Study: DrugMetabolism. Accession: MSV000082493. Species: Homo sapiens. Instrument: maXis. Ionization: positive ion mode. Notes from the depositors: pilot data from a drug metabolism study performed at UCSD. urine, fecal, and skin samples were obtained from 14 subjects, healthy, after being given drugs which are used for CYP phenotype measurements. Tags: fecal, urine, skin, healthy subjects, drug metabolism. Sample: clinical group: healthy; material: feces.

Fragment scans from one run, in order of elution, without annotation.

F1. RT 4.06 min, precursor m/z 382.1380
(119.9952,26), (120.0514,18), (161.1262,16), (211.0941,23), (221.9153,20), (243.1021,16), (254.2006,28), (279.2150,18), (290.9016,18), (298.1320,22), (320.9023,19), (335.1347,15), (346.9949,25), (351.0040,19), (361.0256,29), (380.2603,29), (382.1343,100)

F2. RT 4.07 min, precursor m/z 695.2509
(241.1054,7), (293.0721,9), (295.2199,8), (337.1041,28), (338.1006,11), (343.1922,12), (348.9676,7), (379.2483,8), (381.1302,100), (382.1352,40), (382.4439,8), (383.1925,8), (438.9918,10), (451.0186,9), (481.9439,8), (491.8042,7), (503.2225,7), (573.9158,7), (574.8555,9), (627.1763,7), (636.6832,10), (659.1922,7), (659.2221,7), (666.6127,7), (679.3752,7), (680.4537,7), (692.3823,7), (693.4542,17)

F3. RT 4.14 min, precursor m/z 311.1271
(137.0958,5), (142.9365,35), (149.0968,6), (149.1348,5), (156.1127,5), (160.0903,6), (161.1260,5), (163.1435,7), (167.1074,6), (179.1125,8), (181.0626,6), (204.0439,6), (215.1011,6), (227.1812,9), (239.0847,5), (247.2073,6), (249.2243,7), (250.2264,5), (267.0486,6), (275.1960,6), (277.1874,4), (296.2305,8), (302.0480,6), (309.2001,7), (309.2391,6), (311.1259,100)

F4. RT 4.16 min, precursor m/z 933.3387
(451.0389,4), (469.0460,6), (619.2247,100), (620.2266,34), (621.2255,11), (637.2362,7)

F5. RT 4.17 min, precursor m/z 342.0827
(105.0303,73), (106.0326,7), (149.0580,100), (150.0621,10), (163.0752,14), (200.9859,7), (212.9832,5), (220.9886,7), (237.0050,4), (239.0004,17), (265.0139,21), (266.0202,7), (267.0176,9), (281.0333,7), (283.0262,92), (284.0292,13), (285.0278,8), (340.1127,8), (342.0820,13)

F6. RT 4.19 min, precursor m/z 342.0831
(105.0304,77), (106.0325,11), (149.0585,100), (150.0617,8), (163.0732,12), (200.9853,6), (220.9891,8), (238.9994,22), (265.0174,20), (281.0327,8), (283.0263,58), (284.0298,18), (285.0266,11), (340.1138,12), (342.0838,13)

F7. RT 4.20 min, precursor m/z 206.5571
(81.0278,12), (99.0419,7), (105.0304,100), (106.0350,9), (144.9930,9), (160.9884,14), (162.0666,7), (178.9969,6), (180.0070,6), (184.0079,6), (186.0436,16), (194.9766,5), (195.0477,18), (196.0523,6), (196.1180,7), (196.9497,5), (197.0100,22), (198.0203,5), (204.0276,6), (204.0530,12)

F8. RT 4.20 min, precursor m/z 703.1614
(389.0463,35), (390.0459,7), (391.0438,10), (407.0562,100), (408.0624,19), (409.0576,31), (410.0585,7), (703.1584,12)

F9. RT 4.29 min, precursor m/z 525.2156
(124.0855,6), (127.0706,5), (179.1118,5), (196.1394,5), (197.0078,5), (261.1057,5), (305.1072,13), (306.1064,5), (322.1725,4), (334.0899,4), (335.1776,5), (339.1290,6), (357.1056,5), (373.0931,4), (391.1609,4), (409.1388,4), (436.1889,4), (441.3329,5), (483.6575,5), (495.2520,5), (505.3678,5), (507.0202,4), (511.2251,7), (522.7395,5), (523.1165,5), (523.2438,5), (523.3506,6), (525.2090,100)

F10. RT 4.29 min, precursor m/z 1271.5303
(210.1123,5), (297.1021,7), (337.1163,6), (362.2599,6), (365.2147,6), (366.1961,5), (373.0813,5), (469.2670,10), (475.2748,8), (541.2894,7), (544.1218,6), (555.2901,7), (761.7422,7), (783.0059,7), (819.7219,6), (859.3073,5), (871.8951,7), (887.4523,10), (947.0728,6), (964.7291,5), (987.6320,7), (1124.9039,7), (1153.5010,7), (1211.4059,9), (1211.5005,22), (1211.6238,6), (1268.2495,8), (1271.5343,100)

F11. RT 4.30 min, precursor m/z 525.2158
(85.0615,10), (97.0611,8), (113.0907,6), (125.0947,6), (133.9708,7), (281.1408,7), (318.0473,8), (336.1709,7), (369.1765,6), (383.3228,7), (389.1032,11), (389.1583,7), (397.3071,7), (403.1500,7), (404.1746,7), (407.0636,6), (409.1306,9), (410.2119,6), (430.0602,6), (432.2410,7), (457.5557,7), (470.2326,7), (473.3282,7), (491.3483,8), (507.9938,6), (510.3082,8), (523.3087,6), (525.2127,100)

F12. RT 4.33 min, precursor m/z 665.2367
(177.1116,6), (244.1506,5), (284.1097,5), (295.0800,7), (296.9407,6), (334.0968,6), (337.1057,57), (338.1111,9), (349.1772,8), (351.0656,6), (351.1211,100), (352.1243,19), (360.9805,5), (366.1254,7), (398.2001,5), (472.9712,6), (511.6140,5), (516.7018,5), (520.2574,5), (523.0868,6), (599.0198,5), (603.4866,5), (605.2288,6), (607.0544,6), (622.0329,7), (661.7587,7), (663.3384,6), (663.4365,5)

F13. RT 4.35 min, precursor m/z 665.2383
(337.1075,59), (338.1057,11), (351.1210,100), (352.1247,23), (353.1288,4)

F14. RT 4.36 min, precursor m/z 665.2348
(337.1049,74), (338.1094,33), (351.1192,100), (352.1259,25), (353.1264,5), (428.0440,4), (471.5106,5), (663.4800,5)

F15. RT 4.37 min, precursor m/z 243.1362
(81.0311,5), (176.9377,10), (227.0077,4), (243.1359,100)

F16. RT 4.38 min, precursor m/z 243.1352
(105.0350,7), (113.9631,8), (141.9568,7), (222.1095,7), (233.1093,5), (241.0388,6), (243.1367,100)

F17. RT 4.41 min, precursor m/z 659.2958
(107.0812,7), (215.0462,7), (247.2077,9), (278.1075,6), (280.1555,8), (289.1148,13), (337.0985,41), (338.0936,8), (345.1021,7), (345.1815,100), (346.1339,7), (346.1877,28), (361.0348,6), (399.1585,9), (448.9955,7), (477.2039,6), (485.2430,6), (489.3380,7), (508.9957,7), (510.1176,7), (528.0660,7), (567.2191,6), (574.9896,7), (593.3622,7), (600.2154,6), (611.2701,8), (625.2852,10), (656.4861,7)

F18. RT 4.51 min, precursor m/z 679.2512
(337.1057,100), (338.1087,21), (365.1363,73), (366.1440,12)

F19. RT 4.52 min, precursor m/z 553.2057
(133.0858,3), (137.0606,2), (149.0589,5), (166.0855,4), (193.0872,2), (199.1130,3), (243.1542,5), (254.1386,2), (276.1559,2), (283.1085,2), (333.0976,7), (336.2206,2), (391.6932,3), (433.3329,2), (463.6832,2), (501.9460,2), (519.3096,3), (538.2338,3), (540.5669,2), (546.0802,3), (550.3167,4), (550.6428,4), (550.7224,2), (551.3218,11), (551.3956,2), (551.5627,10), (551.6562,9), (553.2040,100)

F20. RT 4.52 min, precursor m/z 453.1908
(145.1246,7), (177.1297,6), (192.0610,8), (207.0073,6), (243.0009,5), (269.2021,5), (277.0961,5), (283.1859,5), (290.1633,8), (329.9286,4), (337.1052,5), (348.1106,9), (366.2226,8), (390.1796,6), (393.1924,5), (393.9679,8), (394.9268,5), (412.9550,7), (414.1820,5), (417.1956,7), (419.1822,5), (436.3373,4), (437.3428,5), (451.1776,4), (451.2969,5), (453.1915,100)

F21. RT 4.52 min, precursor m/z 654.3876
(133.0868,5), (337.1040,100), (338.1100,30), (339.1140,6), (651.3168,5), (652.0400,4), (654.3848,26)

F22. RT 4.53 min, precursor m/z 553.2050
(124.0795,2), (128.0656,1), (133.0812,2), (168.1041,1), (177.1062,2), (212.1350,2), (223.0622,1), (227.1330,1), (233.0698,1), (321.2319,1), (333.0951,4), (333.2103,2), (334.1029,2), (361.1248,1), (380.2067,1), (388.3085,6), (389.3028,3), (537.3442,1), (544.6927,2), (546.5667,2), (546.7840,1), (550.0752,1), (550.3198,3), (550.6231,2), (551.3220,30), (551.5690,7), (551.6625,12), (553.2047,100)

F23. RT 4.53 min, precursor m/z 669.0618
(85.0970,4), (89.0554,4), (111.0731,3), (149.0593,4), (177.1152,2), (191.0947,3), (210.1190,3), (247.2137,3), (291.2416,3), (311.2026,4), (353.1750,4), (353.2449,2), (355.7685,3), (362.2188,3), (451.2474,3), (495.2522,4), (496.2565,3), (506.0688,2), (619.9830,4), (646.3713,3), (652.7085,3), (661.3933,3), (661.7182,2), (665.4641,3), (666.7261,8), (667.0576,16), (667.3962,12), (669.0606,100)

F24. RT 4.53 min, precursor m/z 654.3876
(87.0383,2), (89.0564,12), (133.0847,11), (144.0762,4), (165.1088,3), (166.0898,5), (177.1126,4), (190.1192,5), (210.1160,7), (221.1369,4), (254.1440,3), (279.8259,3), (311.2029,3), (331.1941,3), (337.1049,53), (338.1077,12), (353.1793,6), (365.1348,8), (630.2112,2), (639.7748,3), (647.0626,7), (647.3954,4), (651.3237,8), (652.0445,5), (652.3196,4), (652.3807,11), (652.7255,14), (654.3810,100)

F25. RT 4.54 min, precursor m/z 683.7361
(133.0840,12), (144.0768,4), (166.0906,6), (177.1138,7), (232.1308,7), (333.2185,4), (337.1037,42), (338.1094,52), (339.1068,8), (348.1129,3), (365.1360,63), (366.1396,55), (367.1421,17), (406.2383,3), (451.2182,4), (498.0733,3), (579.2689,3), (639.3549,4), (667.0408,4), (667.4008,4), (677.3046,3), (680.3585,7), (680.4730,8), (681.3854,9), (681.4640,6), (681.7484,20), (682.0843,11), (683.7309,100)

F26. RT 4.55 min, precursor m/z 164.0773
(105.0302,100), (106.0339,10), (164.0770,40)

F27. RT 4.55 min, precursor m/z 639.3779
(85.1028,2), (89.0547,4), (124.0797,3), (127.1451,2), (133.0824,10), (146.0919,3), (177.1114,7), (188.1007,3), (210.1188,4), (232.1310,3), (243.1297,2), (247.2017,5), (254.1436,3), (301.1770,3), (333.2148,3), (366.1387,2), (399.2528,2), (407.2060,3), (412.2911,2), (451.2283,3), (617.7093,2), (632.3891,2), (633.0530,2), (636.4380,2), (637.3685,16), (637.7018,13), (639.3724,100)

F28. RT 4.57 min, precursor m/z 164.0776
(105.0304,100), (106.0339,11), (164.0768,44)

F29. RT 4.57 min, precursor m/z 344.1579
(105.0303,12), (163.0741,100), (164.0778,10)

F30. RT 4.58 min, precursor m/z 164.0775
(105.0301,100), (106.0338,11), (164.0786,39)

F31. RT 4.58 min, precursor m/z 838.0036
(87.0387,2), (89.0540,1), (124.0785,2), (131.0666,1), (133.0836,4), (149.0906,1), (161.1126,1), (175.0941,1), (177.1119,3), (188.1016,2), (209.1124,1), (221.1406,3), (247.2039,2), (309.1954,1), (355.2205,1), (365.1309,2), (407.2015,1), (493.0685,1), (494.3283,1), (495.2617,1), (706.3939,1), (794.9420,2), (826.5123,2), (834.4838,5), (835.0181,8), (835.5189,9), (836.0246,8), (838.0009,100)

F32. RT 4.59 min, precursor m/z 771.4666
(87.0396,1), (89.0559,2), (117.0885,1), (127.1468,1), (133.0844,5), (144.0734,1), (155.0984,1), (165.0888,1), (166.0897,1), (175.0952,1), (177.1111,4), (191.1083,1), (221.1391,4), (243.1514,1), (247.2077,3), (265.1638,1), (291.2327,2), (292.2392,1), (365.1366,2), (427.1053,5), (428.1149,1), (433.0516,2), (760.4724,2), (760.9677,1), (768.4467,4), (768.9810,16), (769.4797,9), (771.4602,100)

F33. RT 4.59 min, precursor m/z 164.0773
(105.0304,100), (106.0328,8), (164.0780,37)

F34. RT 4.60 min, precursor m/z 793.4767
(87.0386,2), (89.0548,3), (131.0667,1), (133.0844,4), (144.0728,1), (155.0980,1), (177.1115,4), (188.1051,1), (209.1146,1), (221.1397,3), (247.2060,3), (254.1469,1), (265.1677,1), (287.1502,1), (291.2303,3), (353.2227,1), (355.2337,1), (365.1352,2), (366.1340,1), (407.2046,1), (750.9118,1), (760.4752,1), (761.4739,1), (782.9878,1), (790.4575,4), (790.9960,15), (791.4981,11), (793.4729,100)

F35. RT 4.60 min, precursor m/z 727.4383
(85.0967,1), (89.0558,3), (117.0895,1), (124.0783,1), (131.0706,1), (133.0827,7), (146.0907,1), (155.0971,1), (166.0916,1), (175.0937,1), (177.1109,4), (188.1017,1), (219.1230,1), (221.1394,4), (232.1295,1), (243.1517,2), (247.2083,1), (265.1662,2), (273.2208,1), (291.2319,4), (292.2383,1), (381.1115,1), (716.4400,1), (716.9459,1), (724.4304,2), (724.9550,13), (725.4562,10), (727.4349,100)

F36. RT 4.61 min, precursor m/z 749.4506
(85.0978,1), (87.0376,1), (89.0558,2), (117.0903,1), (121.0628,1), (124.0800,1), (131.0682,1), (133.0833,4), (166.0914,1), (175.0923,1), (177.1120,3), (199.1245,1), (219.1229,1), (221.1397,3), (247.2035,1), (265.1647,2), (291.2343,2), (317.2442,1), (335.2607,1), (451.2342,1), (716.9441,1), (738.4587,1), (738.9551,1), (739.4630,1), (746.4396,3), (746.9691,14), (747.4709,10), (749.4477,100)

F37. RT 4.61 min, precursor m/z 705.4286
(365.1369,100), (366.1395,19), (705.4208,13)

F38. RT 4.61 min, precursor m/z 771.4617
(85.0988,1), (89.0537,3), (127.1456,1), (133.0846,3), (155.0898,1), (165.0930,1), (166.0878,3), (177.1131,4), (188.1023,2), (199.1278,2), (221.1359,1), (232.1309,1), (243.1480,1), (247.2034,2), (265.1639,2), (291.2337,2), (292.2354,1), (309.1890,1), (335.2553,1), (365.1423,2), (407.2013,1), (427.1034,3), (760.4605,1), (761.4666,1), (768.4499,3), (768.9766,11), (769.4836,11), (771.4615,100)

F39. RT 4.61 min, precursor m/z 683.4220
(85.0970,17), (87.0404,13), (89.0567,46), (117.0885,14), (124.0792,17), (133.0833,79), (146.0942,13), (155.0984,18), (166.0901,13), (175.0965,15), (177.1111,77), (199.1223,30), (210.1141,14), (221.1388,44), (243.1522,14), (247.2055,25), (265.1644,18), (291.2339,45), (337.1069,48), (338.1066,36), (365.1374,96), (366.1404,88), (367.1412,27), (672.4161,12), (680.3463,18), (680.3998,22), (680.9293,100), (681.4317,59)

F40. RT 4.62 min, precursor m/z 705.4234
(365.1368,100), (366.1398,20), (702.9410,9), (703.4448,6), (705.4216,69)

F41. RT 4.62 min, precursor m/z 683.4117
(89.0559,2), (121.0629,1), (133.0833,3), (144.0737,1), (155.0981,1), (165.0895,1), (166.0900,1), (177.1118,3), (199.1236,1), (221.1369,2), (243.1523,1), (247.2054,1), (248.2103,1), (265.1694,1), (291.2311,2), (292.2375,1), (337.1078,2), (338.1071,1), (365.1357,7), (366.1399,6), (367.1416,1), (407.2056,1), (672.4132,1), (672.9277,1), (680.3936,1), (680.9297,6), (681.4296,5), (683.4081,100)

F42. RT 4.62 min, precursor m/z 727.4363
(85.0973,1), (89.0558,2), (131.0691,1), (133.0828,3), (144.0735,2), (155.0981,1), (166.0874,1), (177.1115,3), (199.1259,1), (210.1159,1), (222.1385,1), (232.1304,1), (243.1542,1), (247.2036,2), (254.1406,1), (265.1692,1), (287.1780,1), (291.2319,2), (309.1944,1), (407.2053,1), (451.2335,1), (694.9379,1), (716.4465,1), (716.9615,1), (724.4375,2), (724.9549,12), (725.4585,9), (727.4343,100)

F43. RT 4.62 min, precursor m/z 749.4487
(87.0383,1), (89.0557,1), (121.0586,2), (133.0840,3), (134.0923,1), (144.0762,1), (146.0970,1), (165.0932,2), (177.1116,2), (188.0999,1), (199.0900,1), (221.1373,4), (243.1500,3), (247.2051,1), (265.1623,2), (274.1778,1), (287.1768,2), (291.2321,4), (335.2523,1), (592.3547,1), (595.3460,1), (683.9086,2), (738.9457,2), (746.4416,3), (746.5079,1), (746.9597,7), (747.4636,10), (749.4445,100)

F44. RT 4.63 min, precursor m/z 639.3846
(87.0416,1), (89.0563,2), (102.0646,1), (124.0786,1), (133.0840,5), (144.0742,1), (165.0868,1), (166.0909,1), (177.1121,3), (188.1025,1), (199.1256,1), (221.1401,3), (243.1501,1), (247.2065,2), (265.1638,1), (291.2298,2), (292.2345,1), (309.1899,1), (311.2012,1), (333.2160,1), (339.1557,1), (407.2058,1), (628.3937,1), (628.8901,1), (636.3790,2), (636.9045,5), (637.4061,5), (639.3822,100)

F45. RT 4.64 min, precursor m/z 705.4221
(89.0561,2), (117.0881,1), (133.0821,3), (144.0748,2), (166.0837,1), (177.1087,2), (188.1036,1), (210.1194,1), (221.1402,2), (243.1511,1), (247.2073,1), (254.1408,1), (265.1645,2), (266.1682,1), (273.2196,1), (291.2333,2), (365.0512,1), (365.1378,10), (366.1431,2), (639.3790,1), (672.9107,1), (673.4324,1), (694.4197,1), (702.4343,2), (702.9482,7), (703.0916,1), (703.4456,5), (705.4218,100)

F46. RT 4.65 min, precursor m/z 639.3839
(85.0983,1), (89.0567,1), (121.0625,2), (133.0842,3), (144.0767,1), (155.1014,1), (166.0889,2), (177.1124,4), (199.1012,1), (199.1288,1), (209.1136,1), (210.1151,1), (221.1324,1), (247.2036,1), (291.2361,2), (339.1622,1), (407.2022,1), (495.2534,1), (565.3297,1), (628.3847,1), (628.8936,1), (629.3969,1), (635.3659,1), (636.3734,2), (636.8880,4), (636.8983,5), (637.4102,4), (639.3831,100)

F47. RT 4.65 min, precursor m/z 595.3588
(85.0977,1), (89.0556,3), (111.0734,1), (133.0825,4), (144.0759,1), (146.0938,1), (155.0956,1), (166.0887,1), (167.1113,1), (177.1125,4), (191.1058,1), (199.1312,1), (210.1174,1), (221.1376,1), (243.1617,1), (247.2068,1), (289.1913,1), (291.2329,2), (292.2408,1), (301.1523,1), (333.2158,1), (521.2885,1), (584.3602,1), (584.8630,1), (592.3511,1), (592.8843,2), (593.3781,3), (595.3558,100)

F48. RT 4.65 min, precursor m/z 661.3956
(89.0575,1), (121.0640,1), (133.0827,3), (155.0968,1), (175.1039,1), (177.1101,3), (188.1009,2), (196.1082,1), (209.1133,1), (221.1403,2), (243.1462,1), (247.2042,1), (254.1470,1), (265.1673,1), (291.2344,3), (309.1880,1), (319.1958,1), (365.1460,1), (451.2276,1), (650.4020,2), (650.9145,3), (651.4111,2), (658.3831,3), (658.7202,1), (658.9164,8), (659.0639,2), (659.4084,7), (661.3956,100)

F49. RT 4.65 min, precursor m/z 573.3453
(80.0492,1), (85.0969,1), (87.0385,1), (89.0574,3), (121.0628,1), (124.0787,1), (133.0844,6), (155.0963,1), (177.1118,4), (188.1040,1), (199.1258,3), (209.1164,1), (210.1160,1), (221.1384,2), (232.1260,1), (243.1516,1), (247.2034,1), (291.2352,2), (292.2357,1), (562.3555,2), (562.8494,2), (570.3352,2), (570.6751,1), (570.8612,4), (571.0047,1), (571.3398,2), (571.3658,2), (573.3435,100)

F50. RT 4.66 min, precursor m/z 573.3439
(85.1006,1), (89.0556,3), (124.0779,1), (131.0665,1), (133.0833,4), (155.0964,1), (165.0894,1), (166.0907,1), (177.1126,3), (188.1036,1), (199.1244,1), (210.1178,1), (221.1406,2), (247.2106,2), (248.2072,1), (265.1564,1), (291.2359,1), (292.2388,1), (499.2841,1), (562.3548,2), (562.8549,2), (570.3340,2), (570.6650,1), (570.8586,4), (571.0056,3), (571.3385,3), (571.3737,4), (573.3434,100)

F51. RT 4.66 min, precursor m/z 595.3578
(85.0978,1), (89.0569,2), (102.0650,1), (127.1457,1), (133.0851,4), (146.0934,1), (155.0967,1), (166.0896,1), (175.0939,1), (177.1115,2), (199.1225,2), (210.1145,1), (221.1341,1), (232.1287,2), (243.1462,1), (265.1607,1), (291.2305,2), (292.1630,1), (301.1496,1), (302.1629,1), (303.1774,1), (407.2127,1), (584.3711,2), (584.8702,1), (592.3488,4), (592.8761,4), (593.3759,4), (595.3568,100)
